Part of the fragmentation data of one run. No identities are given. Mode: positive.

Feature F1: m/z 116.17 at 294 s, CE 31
{70.09, 100}, {84.00, 10}

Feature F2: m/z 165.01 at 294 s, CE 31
{133.03, 100}, {132.04, 9}

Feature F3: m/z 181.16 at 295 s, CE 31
{134.14, 100}, {133.17, 62}, {135.19, 27}, {149.08, 14}, {163.11, 8}, {132.25, 6}, {162.07, 5}

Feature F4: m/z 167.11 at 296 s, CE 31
{134.93, 100}, {120.10, 28}, {149.08, 11}, {121.12, 9}, {123.09, 5}

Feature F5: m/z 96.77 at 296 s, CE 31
{55.19, 100}, {69.26, 41}, {97.06, 19}, {78.93, 14}, {68.12, 7}

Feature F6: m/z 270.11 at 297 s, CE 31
{253.09, 100}, {237.01, 6}, {251.15, 6}

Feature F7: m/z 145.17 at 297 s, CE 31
{85.10, 100}, {127.05, 49}, {86.11, 6}, {103.11, 5}

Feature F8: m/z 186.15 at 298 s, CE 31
{167.09, 100}, {110.10, 80}, {168.16, 34}, {169.14, 22}, {153.09, 15}, {157.07, 10}, {139.17, 10}, {126.06, 10}, {111.09, 9}, {140.12, 8}

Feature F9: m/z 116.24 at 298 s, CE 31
{70.08, 100}, {84.05, 9}

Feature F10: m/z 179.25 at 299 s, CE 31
{109.08, 100}, {95.09, 53}, {123.10, 32}, {161.13, 32}, {119.12, 31}, {81.20, 18}, {105.20, 17}, {133.10, 16}, {135.12, 16}, {121.16, 14}

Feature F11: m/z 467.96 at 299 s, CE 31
{449.13, 100}, {451.13, 77}, {458.61, 69}, {383.33, 61}, {450.23, 50}, {435.16, 41}, {393.33, 39}, {421.08, 34}, {407.16, 28}, {422.20, 27}

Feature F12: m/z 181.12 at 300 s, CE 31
{134.14, 100}, {133.14, 63}, {135.12, 24}, {110.10, 14}, {162.08, 12}, {109.12, 9}, {96.15, 9}, {148.99, 8}, {95.14, 6}, {163.03, 6}

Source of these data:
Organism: Rattus norvegicus
Acquired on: Thermo Q Exactive Orbitrap
Method: positive mode, reversed phase C18-PFP
Material: brain tissue
Run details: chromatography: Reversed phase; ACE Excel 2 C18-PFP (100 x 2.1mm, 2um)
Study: Cocaine administration and withdrawal
Repository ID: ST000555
